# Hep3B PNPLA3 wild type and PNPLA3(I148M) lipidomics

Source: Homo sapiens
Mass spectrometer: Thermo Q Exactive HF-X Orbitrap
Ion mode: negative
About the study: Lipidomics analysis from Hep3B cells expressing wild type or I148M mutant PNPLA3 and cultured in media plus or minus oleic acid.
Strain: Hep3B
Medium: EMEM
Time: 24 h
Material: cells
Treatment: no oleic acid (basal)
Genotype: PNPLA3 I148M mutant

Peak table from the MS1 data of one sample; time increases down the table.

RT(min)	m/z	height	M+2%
18.40	710.973	7.1e4	-
18.40	942.717	4.8e4	-
18.41	1358.921	4.7e4	-
18.41	1579.903	4.2e4	57
18.43	1472.967	1.4e5	-
18.43	706.672	4.9e4	-
18.44	1443.931	2.2e5	-
18.44	710.471	8.3e4	-
18.44	841.627	4.0e4	-
18.46	1039.795	1.9e5	25
18.46	1013.780	1.3e5	26
18.46	1511.917	8.8e4	44
18.47	1383.933	1.7e5	44
18.47	1471.962	1.5e5	-
18.49	887.723	2.4e5	22
18.49	818.725	5.6e4	-
18.49	248.948	4.5e4	-
18.49	955.710	4.3e4	-
18.49	842.665	4.3e4	-
18.49	943.721	4.1e4	-
18.50	537.525	2.4e5	-
18.50	713.620	8.1e4	-
18.52	820.739	5.8e4	-
18.53	1469.947	1.1e5	-
18.53	848.675	7.8e4	-
18.53	248.890	4.8e4	-
18.53	462.323	4.2e4	-
18.55	723.480	4.5e4	-
18.58	1409.949	2.3e5	35
18.58	1537.933	4.2e4	-
18.59	748.646	2.7e5	13
18.59	916.702	1.6e5	16
18.59	1345.917	1.1e5	46
18.59	874.693	5.3e4	-
18.59	1431.930	4.6e4	-
18.60	1461.903	4.6e4	-
18.62	890.686	1.4e5	-
18.62	685.465	3.9e4	-
18.65	1393.914	1.4e5	-
18.65	836.645	5.1e4	-
18.66	1497.976	7.8e4	-
18.66	742.632	5.3e4	-
18.66	739.658	4.6e4	-
18.66	676.662	4.1e4	-
18.66	239.129	3.8e4	-
18.68	1435.969	1.3e5	43
18.68	712.639	8.9e4	-
18.69	861.593	8.3e4	-
18.71	538.529	1.1e5	-
18.71	1555.906	7.0e4	-
18.72	1487.918	1.1e5	45
18.72	698.471	1.1e5	-
18.72	763.604	9.3e4	-
18.72	891.690	8.3e4	-
18.72	214.459	6.5e4	-
18.72	1623.892	3.9e4	-
18.75	1011.812	6.2e4	34
18.77	552.544	8.4e4	-
18.78	1649.909	4.8e4	70
18.78	1495.961	4.8e4	-
18.78	1559.932	4.1e4	-
18.80	1513.933	1.4e5	43
18.80	820.741	6.9e4	-
18.80	659.454	4.4e4	-
18.80	506.982	3.9e4	-
18.81	1581.918	9.5e4	62
18.81	1507.914	4.8e4	-
18.81	738.583	4.8e4	-
18.81	808.741	4.2e4	-
18.83	1474.982	2.2e5	-
18.83	711.480	1.5e5	-
18.83	834.757	5.9e4	-
18.83	248.887	4.2e4	-
18.83	812.585	4.1e4	-
18.84	473.282	9.6e4	-
18.84	856.680	6.1e4	-
18.86	551.541	2.1e5	-
18.86	839.619	1.0e5	-
18.87	658.478	4.3e4	-
18.89	859.588	3.4e5	-
18.89	1385.949	1.4e5	43
18.89	724.487	1.1e5	-
18.89	1539.949	9.2e4	46
18.89	214.457	6.1e4	-
18.89	229.937	3.8e4	-
18.90	1471.962	3.0e5	94
18.90	735.582	2.4e5	-
18.90	737.581	8.6e4	-
18.92	1607.935	7.5e4	39
18.92	724.684	5.8e4	-
18.93	762.601	1.9e5	-
18.95	249.031	5.4e4	-
18.96	1411.965	2.9e5	42
18.96	1433.945	6.1e4	-
19.00	1475.992	2.4e5	52
19.04	1499.987	4.3e4	-
19.05	1437.981	2.5e5	45
19.05	521.913	4.7e4	-
19.07	1347.932	6.5e4	-
19.07	249.035	6.0e4	-
19.07	1459.962	3.9e4	-
19.08	1373.948	2.4e5	36
19.08	1395.931	5.7e4	-
19.09	214.460	6.0e4	-
19.09	1489.936	5.5e4	62
19.11	248.972	2.5e5	-
19.11	1421.946	2.0e5	-
19.11	846.756	1.5e5	-
19.11	820.741	1.3e5	-
19.11	699.479	5.7e4	-
19.11	1557.922	4.8e4	74
19.11	269.212	4.3e4	-
19.12	565.557	2.5e5	-
19.12	822.756	1.3e5	-
19.14	528.470	1.7e5	-
19.14	848.771	1.6e5	-
19.14	712.487	1.5e5	-
19.14	584.533	1.1e5	-
19.14	294.179	6.0e4	-
19.14	542.487	5.0e4	-
19.15	569.515	6.8e4	-
19.17	299.919	2.8e5	-
19.17	1515.950	1.5e5	58
19.17	1583.937	1.0e5	38
19.18	481.332	1.0e5	-
19.18	1651.923	5.7e4	42
19.18	623.599	5.1e4	-
19.18	1720.911	4.0e4	-
19.18	1463.920	3.9e4	-
19.20	583.530	2.5e5	-
19.20	580.576	8.2e4	-
19.23	555.498	3.0e5	-
19.23	725.495	9.9e4	-
19.23	229.905	7.4e4	-
19.23	713.490	5.2e4	-
19.23	570.518	4.5e4	-
19.23	277.144	3.9e4	-
19.24	1473.977	3.9e5	-
19.24	715.613	7.8e4	-
19.24	582.531	5.0e4	-
19.26	1541.965	1.2e5	50
19.26	612.564	8.9e4	-
19.26	214.461	6.1e4	-
19.26	1610.954	5.7e4	-
19.26	621.475	4.1e4	-
19.27	725.997	1.1e5	-
19.27	708.689	7.0e4	-
19.29	248.972	2.3e5	-
19.29	862.685	6.8e4	-
19.29	514.454	4.2e4	-
19.29	329.233	4.0e4	-
19.30	1609.952	7.9e4	-
19.30	1294.125	6.4e4	-
19.30	297.162	4.2e4	-
19.33	1413.980	1.5e5	42
19.33	1387.964	5.3e4	-
19.35	579.572	1.7e5	-
19.35	1479.016	1.4e5	-
19.35	650.654	4.7e4	-
19.39	1461.978	4.4e4	67
19.39	1500.994	4.2e4	-
19.41	248.972	2.6e5	-
19.41	1439.996	1.9e5	45
19.41	744.598	6.2e4	-
19.41	248.976	5.8e4	-
19.43	822.756	8.4e4	-
19.43	848.771	6.5e4	-
19.43	297.059	4.7e4	-
19.50	1592.375	7.4e4	51
19.50	1013.826	6.0e4	-
19.50	1349.948	4.4e4	-
19.51	975.906	4.8e4	-
19.52	1375.964	1.8e5	45
19.52	1063.864	6.3e4	-
19.52	748.619	5.0e4	-
19.54	995.876	2.0e5	29
19.54	1096.857	4.2e4	-
19.58	1294.126	4.8e4	-
19.58	716.617	4.1e4	-
19.60	713.495	5.5e4	-
19.60	1585.949	3.9e4	-
19.61	1475.991	1.2e5	-
19.61	1517.963	4.5e4	54
19.63	1543.979	4.4e4	-
19.63	226.911	4.4e4	-
19.64	214.457	7.6e4	-
19.66	624.868	6.0e4	-
19.67	248.972	3.7e5	-
19.67	582.881	9.2e4	-
19.67	368.889	5.6e4	-
19.67	372.902	4.8e4	-
19.67	645.151	4.2e4	-
19.67	373.050	4.0e4	-
19.67	540.905	3.8e4	-
19.69	446.906	2.4e5	-
19.69	286.027	1.7e5	-
19.69	407.169	7.5e4	-
19.69	248.936	6.9e4	-
19.69	394.892	5.3e4	-
19.69	726.502	5.1e4	-
19.69	436.877	4.8e4	-
19.69	409.311	4.5e4	-
19.69	330.993	4.5e4	-
19.70	378.918	3.8e5	-
19.70	250.964	3.6e5	-
19.70	248.975	2.0e5	-
19.70	332.922	1.4e5	-
19.70	362.941	1.3e5	-
19.70	304.914	8.5e4	-
19.70	404.929	7.0e4	-
19.70	248.989	6.7e4	-
19.70	918.717	6.0e4	-
19.70	224.880	6.0e4	-
19.70	874.788	5.4e4	-
19.70	532.942	5.2e4	-
19.70	1480.020	5.1e4	-
19.70	371.045	5.0e4	-
19.70	440.889	4.8e4	-
19.70	317.965	4.4e4	-
19.72	249.030	1.7e5	-
19.72	248.941	9.3e4	-
19.72	430.069	9.0e4	-
19.72	317.951	5.6e4	-
19.72	498.153	5.5e4	-
19.72	1415.996	5.3e4	-
19.72	944.733	5.1e4	-
19.72	302.831	3.9e4	-
19.72	239.903	3.8e4	-
19.73	306.919	1.7e5	-
19.73	400.909	1.4e5	-
19.73	468.896	1.2e5	-
19.73	430.928	7.2e4	-
19.73	472.917	5.5e4	-
19.73	439.888	4.8e4	-
19.73	300.902	4.3e4	-
19.73	462.880	4.3e4	-
19.73	498.916	3.9e4	-
19.74	442.894	1.0e5	-
19.74	298.957	6.2e4	-
19.74	606.947	5.2e4	-
19.74	604.872	5.0e4	-
19.74	1442.009	5.0e4	-
19.74	581.138	5.0e4	-
19.74	271.228	4.6e4	-
19.74	240.928	4.1e4	-
19.76	249.036	9.5e4	-
19.76	308.916	7.2e4	-
19.76	488.893	4.9e4	-
19.77	656.885	1.3e5	-
19.77	556.881	6.4e4	-
19.77	458.867	4.0e4	-
19.79	274.977	2.3e5	-
19.79	541.484	1.0e5	-
19.79	566.902	4.1e4	-
19.79	504.865	4.1e4	-
19.80	369.965	5.6e4	-
19.80	668.627	4.4e4	-
19.80	223.028	4.2e4	-
19.82	1294.126	8.1e4	46
19.82	203.941	4.4e4	-
19.83	364.880	5.3e4	-
19.83	295.952	4.9e4	-
19.83	724.873	4.4e4	-
19.85	797.602	1.4e5	-
19.85	572.924	4.6e4	-
19.86	843.594	6.2e4	-
19.86	723.686	4.0e4	-
19.88	762.601	9.8e4	-
19.89	813.598	3.2e5	15
19.89	701.584	1.5e5	-
19.89	859.588	1.4e5	29
19.89	793.629	1.1e5	-
19.89	839.619	4.3e4	-
19.94	674.935	4.2e4	-
19.94	243.160	4.0e4	-
19.95	470.972	1.1e5	-
19.97	1430.009	1.8e5	43
19.97	249.032	1.6e5	-
19.97	1377.978	7.6e4	-
19.97	221.154	5.6e4	-
19.97	469.913	4.4e4	-
19.97	761.605	3.9e4	-
19.98	499.435	2.8e5	-
19.98	504.936	2.3e5	-
19.98	248.975	1.6e5	-
19.98	273.981	7.0e4	-
19.98	248.984	6.9e4	-
19.98	597.546	5.9e4	-
19.98	1478.006	5.7e4	-
19.98	570.517	4.0e4	-
20.00	593.588	1.7e5	-
20.00	402.985	1.3e5	-
20.00	457.388	7.6e4	-
20.00	522.915	6.0e4	-
20.00	464.955	4.9e4	-
20.00	402.885	4.3e4	-
20.01	436.949	7.7e4	-
20.01	333.938	7.4e4	-
20.01	1457.028	7.1e4	-
20.01	471.404	6.8e4	-
20.01	214.463	6.0e4	-
20.01	850.786	5.1e4	-
20.01	530.868	4.5e4	-
20.01	557.503	4.2e4	-
20.01	352.988	4.2e4	-
20.02	444.891	3.8e4	-
20.04	715.614	6.4e4	-
20.06	588.898	1.4e5	-
20.06	248.893	6.5e4	-
20.07	719.586	5.0e4	-
20.07	839.619	4.6e4	-
20.09	797.603	1.6e5	-
20.09	859.588	1.3e5	-
20.09	241.996	6.3e4	-
20.09	843.592	6.1e4	-
20.10	793.629	1.2e5	-
20.10	578.869	6.4e4	-
20.10	672.860	3.9e4	-
20.11	1012.874	4.6e4	-
20.11	724.873	4.2e4	-
20.11	299.259	4.0e4	-
20.13	608.607	7.3e4	-
20.13	640.911	4.7e4	-
20.14	521.913	1.7e5	-
20.14	510.881	6.4e4	-
20.14	401.926	5.6e4	-
20.14	695.655	5.5e4	-
20.16	611.562	1.9e5	-
20.16	536.884	1.5e5	-
20.16	514.893	1.4e5	-
20.16	374.907	1.3e5	-
20.16	538.959	9.3e4	-
20.16	386.940	6.5e4	-
20.16	280.898	5.7e4	-
20.16	265.951	4.4e4	-
20.16	436.877	4.1e4	-
20.16	723.686	4.0e4	-
20.17	204.970	1.9e5	-
20.17	468.896	1.1e5	-
20.17	214.459	9.6e4	-
20.17	296.893	9.0e4	-
20.17	435.894	6.2e4	-
20.17	367.961	6.0e4	-
20.17	396.968	5.9e4	-
20.17	272.019	5.9e4	-
20.17	280.966	5.8e4	-
20.17	300.902	5.1e4	-
20.17	453.926	4.6e4	-
20.17	553.502	4.3e4	-
20.19	248.945	2.6e5	-
20.19	248.887	2.2e5	-
20.19	248.975	2.1e5	-
20.19	607.604	1.5e5	-
20.19	249.036	1.3e5	-
20.19	248.941	8.2e4	-
20.19	248.984	7.6e4	-
20.19	248.928	6.6e4	-
20.19	266.932	5.9e4	-
20.19	240.928	4.1e4	-
20.19	257.176	3.9e4	-
20.20	951.767	7.3e4	-
20.20	248.713	5.1e4	-
20.20	429.150	5.0e4	-
20.20	328.998	4.1e4	-
20.20	330.994	3.9e4	-
20.22	925.751	1.0e5	-
20.22	210.969	4.2e4	-
20.23	901.750	2.7e5	18
20.23	225.007	8.1e4	-
20.23	211.097	6.7e4	-
20.23	215.005	5.9e4	-
20.23	856.763	5.8e4	-
20.23	865.705	4.6e4	-
20.25	226.966	2.6e5	22
20.26	268.954	4.3e4	-
20.28	823.704	9.7e4	-
20.28	927.766	8.9e4	-
20.28	207.088	5.5e4	-
20.29	977.781	4.7e4	-
20.31	362.941	1.4e5	-
20.31	225.897	4.0e4	-
20.31	239.903	3.8e4	-
20.32	332.922	1.6e5	-
20.32	371.901	6.7e4	-
20.32	232.914	4.2e4	-
20.32	243.947	4.1e4	-
20.32	356.144	4.0e4	-
20.34	334.997	1.9e5	-
20.34	249.029	1.8e5	-
20.34	348.954	1.4e5	-
20.34	227.982	7.2e4	-
20.34	248.936	6.3e4	-
20.34	394.892	6.0e4	-
20.35	385.939	2.5e5	-
20.35	238.932	1.6e5	-
20.35	1432.024	6.7e4	-
20.35	498.916	5.3e4	-
20.37	521.913	2.3e5	-
20.37	442.894	1.2e5	-
20.37	436.949	1.1e5	-
